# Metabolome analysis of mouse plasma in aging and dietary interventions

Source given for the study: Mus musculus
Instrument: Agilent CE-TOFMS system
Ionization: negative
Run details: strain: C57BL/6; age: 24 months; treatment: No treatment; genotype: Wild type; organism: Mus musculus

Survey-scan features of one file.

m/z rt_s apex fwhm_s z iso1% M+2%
94.992 1004 1.9e3 21 - - -
58.865 1005 4.1e3 8 - - -
124.035 1005 2.0e3 9 - - -
61.445 1005 1.9e3 9 - - -
89.024 1005 1.5e3 5 - - -
121.740 1006 1.5e3 5 - - -
60.682 1007 3.2e3 6 - - -
118.616 1007 1.7e3 5 - - -
120.894 1007 2.5e3 5 - - -
118.286 1007 1.9e3 5 - - -
121.586 1007 1.6e3 8 - - -
59.806 1008 1.1e4 5 - - -
60.518 1009 3.9e3 9 - - -
120.626 1009 3.3e3 6 - - -
58.941 1009 4.5e3 6 - - -
92.224 1009 4.3e3 5 - - -
389.105 1010 2.4e3 11 - - -
256.050 1011 1.9e3 13 - - -
119.968 1011 6.5e3 3 - - -
60.428 1011 4.4e3 7 - - -
118.476 1011 1.9e3 4 - - -
137.043 1011 1.8e3 10 - - -
120.313 1012 5.0e3 4 - - -
195.052 1012 3.4e3 12 - - -
122.975 1012 3.0e3 4 - - -
196.046 1012 2.4e3 12 - - -
118.192 1012 2.1e3 5 - - -
119.585 1013 1.5e4 6 - - -
59.932 1013 7.4e3 3 - - -
59.954 1013 7.2e3 5 - - -
122.980 1013 2.3e3 5 - - -
154.999 1013 1.6e3 13 - - -
121.650 1013 1.5e3 6 - - -
92.605 1014 1.6e3 8 - - -
144.996 1015 1.9e3 26 - - -
194.984 1015 2.4e3 14 - - -
61.345 1015 2.1e3 11 - - -
118.793 1015 1.6e3 6 - - -
60.207 1016 6.3e3 9 - - -
61.090 1017 3.1e3 12 - - -
61.299 1017 2.1e3 5 - - -
118.514 1017 1.9e3 6 - - -
89.024 1017 1.6e3 21 - - -
61.591 1017 1.6e3 7 - - -
58.856 1018 4.1e3 6 - - -
120.702 1018 3.0e3 6 - - -
121.304 1018 2.0e3 5 - - -
61.610 1019 1.7e3 7 - - -
58.830 1019 4.2e3 7 - - -
61.354 1019 2.0e3 6 - - -
94.016 1020 4.8e3 58 - - -
92.314 1021 3.2e3 8 - - -
118.965 1021 1.6e3 6 - - -
61.632 1021 1.6e3 5 - - -
61.760 1021 1.5e3 8 - - -
58.972 1022 4.3e3 15 - - -
60.446 1022 4.2e3 8 - - -
118.579 1022 1.8e3 4 - - -
117.997 1022 1.8e3 9 - - -
60.324 1023 5.2e3 6 - - -
61.263 1023 2.1e3 5 - - -
59.983 1023 1.6e4 16 - - -
60.247 1023 5.8e3 10 - - -
59.630 1024 1.5e4 6 - - -
92.515 1025 2.2e3 11 - - -
666.025 1025 1.7e3 78 - - -
150.043 1025 1.6e3 34 - - -
118.521 1026 1.8e3 7 - - -
118.160 1027 2.1e3 10 - - -
94.992 1027 1.9e3 57 - - -
92.616 1027 1.8e3 6 - - -
60.166 1027 6.7e3 17 - - -
106.021 1027 1.8e3 17 - - -
118.869 1027 1.6e3 4 - - -
60.288 1028 5.3e3 6 - - -
60.854 1028 2.6e3 6 - - -
61.440 1028 1.9e3 4 - - -
233.069 1029 4.2e3 9 - - -
118.781 1029 1.6e3 5 - - -
60.207 1029 6.2e3 5 - - -
120.173 1030 7.2e3 11 - - -
118.458 1030 1.9e3 5 - - -
61.477 1030 1.7e3 3 - - -
122.037 1031 2.9e3 8 - - -
144.991 1031 2.0e3 10 - - -
59.905 1031 8.3e3 6 - - -
60.809 1031 2.7e3 5 - - -
61.390 1031 2.0e3 3 - - -
61.710 1032 1.6e3 5 - - -
92.147 1033 1.1e4 3 - - -
60.428 1033 4.3e3 6 - - -
58.892 1033 4.1e3 3 - - -
91.034 1033 1.6e3 5 - - -
118.299 1035 2.0e3 6 - - -
121.484 1035 1.8e3 9 - - -
682.025 1035 1.7e3 37 - - -
60.464 1035 4.2e3 7 - - -
118.186 1035 1.9e3 6 - - -
121.394 1035 1.8e3 5 - - -
59.982 1036 1.7e4 57 - - -
